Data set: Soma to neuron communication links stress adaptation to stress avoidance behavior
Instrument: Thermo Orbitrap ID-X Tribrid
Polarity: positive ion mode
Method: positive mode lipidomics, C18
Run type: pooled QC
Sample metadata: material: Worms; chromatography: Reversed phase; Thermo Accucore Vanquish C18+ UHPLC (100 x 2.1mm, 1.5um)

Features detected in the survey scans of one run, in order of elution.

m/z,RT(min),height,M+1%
907.7712,21.22,4.3e5,66
952.8557,21.22,3.6e5,58
897.8089,21.22,2.8e5,-
896.8046,21.22,2.6e5,-
329.2468,21.22,1.7e5,-
902.7696,21.25,3.7e5,-
266.2437,21.25,1.8e5,-
1026.9416,21.27,7.6e5,66
910.8212,21.27,4.3e5,88
1038.9409,21.27,2.3e5,86
884.8058,21.27,2.2e5,80
968.8638,21.30,1.1e6,72
966.8476,21.30,1.1e6,71
923.8821,21.30,8.0e5,48
895.7719,21.30,4.0e5,74
502.3163,21.30,2.0e5,-
937.8953,21.32,8.8e5,29
980.8610,21.32,7.4e5,94
909.7880,21.32,2.9e5,75
922.7915,21.32,2.1e5,-
922.8227,21.32,1.9e5,-
659.5134,21.32,1.8e5,-
872.8063,21.35,1.4e6,55
886.8223,21.35,1.0e6,68
846.7904,21.35,3.5e5,56
452.3944,21.35,2.7e5,-
924.8365,21.35,2.1e5,-
822.7908,21.35,1.8e5,-
898.8219,21.37,5.9e5,68
925.8413,21.37,2.0e5,-
980.8882,21.37,2.0e5,-
848.8062,21.40,1.0e6,63
982.8786,21.40,8.3e5,65
912.8377,21.40,5.1e5,-
1040.9560,21.40,4.5e5,76
935.8035,21.40,4.4e5,-
834.7906,21.40,3.2e5,-
644.4942,21.40,3.1e5,-
927.8568,21.40,2.4e5,-
702.5359,21.43,2.9e5,-
952.9176,21.43,2.0e5,-
252.2281,21.43,1.9e5,-
994.8795,21.45,6.8e5,62
984.9308,21.45,1.5e5,80
881.8362,21.48,1.4e6,31
860.8063,21.48,1.2e6,62
836.8061,21.48,7.2e5,58
570.4574,21.48,5.6e5,-
496.4206,21.48,3.9e5,-
584.4730,21.48,3.6e5,-
600.4680,21.48,3.4e5,-
850.8221,21.50,1.6e6,62
914.8531,21.50,1.5e6,62
958.9148,21.50,9.7e5,64
926.8533,21.50,3.2e5,-
979.9390,21.50,2.6e5,-
1008.8935,21.50,2.5e5,68
589.5185,21.50,2.3e5,-
923.8026,21.50,1.9e5,64
672.5255,21.50,1.7e5,-
1054.9734,21.50,1.5e5,74
972.9305,21.53,6.4e5,82
556.4417,21.53,5.0e5,-
911.8039,21.53,1.8e5,76
940.8688,21.53,1.7e5,84
1042.9729,21.55,9.2e5,87
928.8687,21.55,7.7e5,68
996.8944,21.55,5.8e5,65
986.9462,21.55,3.5e5,-
577.5553,21.55,2.9e5,-
424.3632,21.55,2.0e5,22
415.2115,21.55,1.6e5,-
895.8510,21.58,1.3e6,31
482.4050,21.58,6.2e5,-
750.5580,21.58,5.5e5,-
438.3788,21.58,4.1e5,-
540.4468,21.58,3.6e5,-
765.5773,21.58,3.4e5,29
937.8191,21.58,3.3e5,72
1010.9110,21.58,3.0e5,75
385.3464,21.58,2.8e5,-
628.4992,21.58,2.4e5,-
571.4609,21.58,2.3e5,17
881.7942,21.58,2.0e5,-
591.5710,21.58,1.8e5,49
615.4871,21.58,1.8e5,41
513.4190,21.58,1.5e5,-
1022.9103,21.60,4.4e5,67
663.4532,21.60,1.5e5,-
998.9104,21.63,1.0e6,77
951.8350,21.63,4.4e5,64
1056.9884,21.63,4.1e5,54
910.8674,21.63,2.9e5,-
688.5203,21.63,1.8e5,-
935.9153,21.63,1.7e5,-
925.8195,21.63,1.5e5,68
1005.9586,21.65,9.1e5,34
944.8997,21.65,7.6e5,64
942.8846,21.65,3.8e5,90
1036.9260,21.65,3.7e5,77
987.9498,21.65,3.3e5,-
751.5615,21.65,2.6e5,33
949.9329,21.65,2.5e5,-
1000.9621,21.65,2.4e5,58
393.2907,21.65,2.3e5,-
973.9339,21.65,1.6e5,-
957.9015,21.65,1.5e5,-
879.8566,21.68,9.0e5,35
526.4312,21.68,6.3e5,-
1019.9746,21.68,5.6e5,46
512.4155,21.68,4.1e5,-
658.5098,21.68,3.9e5,-
1024.9252,21.68,2.6e5,67
939.8343,21.68,1.9e5,78
1012.9261,21.70,4.6e5,-
432.3319,21.70,1.8e5,-
930.8840,21.73,1.5e6,59
974.9459,21.73,8.2e5,68
988.9618,21.73,5.7e5,67
460.3631,21.73,4.2e5,29
468.3893,21.73,3.6e5,-
965.8508,21.73,3.1e5,74
257.1681,21.73,3.1e5,15
284.2947,21.73,2.4e5,-
909.8245,21.73,2.2e5,59
1038.9404,21.73,2.2e5,73
1044.9885,21.75,9.9e5,84
464.3732,21.75,4.9e5,34
951.9071,21.75,3.4e5,-
1050.9419,21.75,2.5e5,72
834.8274,21.75,1.6e5,-
280.1623,21.75,1.5e5,-
1059.0045,21.78,4.7e5,76
1026.9419,21.78,3.4e5,76
979.8659,21.78,2.6e5,73
1064.9576,21.78,2.1e5,73
892.8689,21.81,1.5e6,63
288.2532,21.81,7.2e5,19
904.8324,21.81,6.2e5,58
920.8963,21.81,5.2e5,59
876.8015,21.81,5.2e5,-
874.7857,21.81,4.1e5,-
946.9144,21.81,3.6e5,60
274.2740,21.81,1.9e5,-
849.7731,21.81,1.6e5,-
1014.9421,21.83,1.0e6,84
1033.9898,21.83,2.8e5,37
991.9453,21.86,8.2e5,-
1263.1871,21.86,7.2e5,101
1040.9567,21.86,2.7e5,70
1214.0863,21.86,1.5e5,-
1048.0057,21.86,1.5e5,37
993.8822,21.91,1.6e5,76
1028.9575,21.93,6.9e5,89
256.2634,21.93,3.7e5,-
1239.0985,21.93,3.3e5,102
263.2692,21.93,2.8e5,-
1073.0206,21.93,2.2e5,89
1007.8977,21.93,1.7e5,84
279.1590,21.96,7.5e5,-
1253.1145,21.96,3.1e5,94
1087.0366,21.96,1.7e5,85
1016.9577,21.98,1.7e6,75
1042.9734,21.98,5.8e5,84
920.8997,21.98,2.2e5,70
1056.9888,21.98,2.0e5,94
1331.2499,22.03,2.0e5,101
1005.9613,22.05,5.8e5,36
1030.9735,22.11,1.5e6,71
1059.0049,22.11,4.7e5,74
1281.1461,22.13,1.6e5,100
1044.9892,22.16,1.0e6,71
1073.0212,22.16,3.1e5,71
1071.0053,22.17,1.6e5,95
1033.9926,22.25,2.2e5,39
1073.0210,22.35,2.1e5,81
1191.0838,22.44,2.4e5,88
1219.1151,22.65,1.7e5,84
450.3575,24.61,1.8e5,-
310.2351,25.59,1.9e5,-
414.2694,25.87,3.8e5,-
413.2660,25.96,1.4e6,-
450.3409,25.96,1.7e5,18
437.3453,26.03,6.4e5,-
449.3372,26.20,5.6e5,-
281.9521,26.35,4.0e5,-
271.9729,26.35,3.4e5,-
363.9550,26.35,3.1e5,-
597.0106,26.35,2.4e5,-
284.9933,26.35,1.6e5,-
351.0014,26.38,1.2e6,-
515.0075,26.38,1.2e6,-
280.9542,26.38,6.8e5,-
362.9572,26.38,5.6e5,-
556.9957,26.38,4.8e5,-
296.2080,26.38,3.2e5,-
340.2342,26.38,2.9e5,-
262.9814,26.38,2.6e5,-
282.9497,26.38,2.6e5,-
284.9723,26.38,2.5e5,-
344.9845,26.38,2.4e5,-
444.9602,26.38,1.9e5,-
364.9526,26.38,1.9e5,-
271.1150,26.53,1.9e5,-
267.1199,26.55,1.7e5,-
269.1385,28.43,1.6e5,-
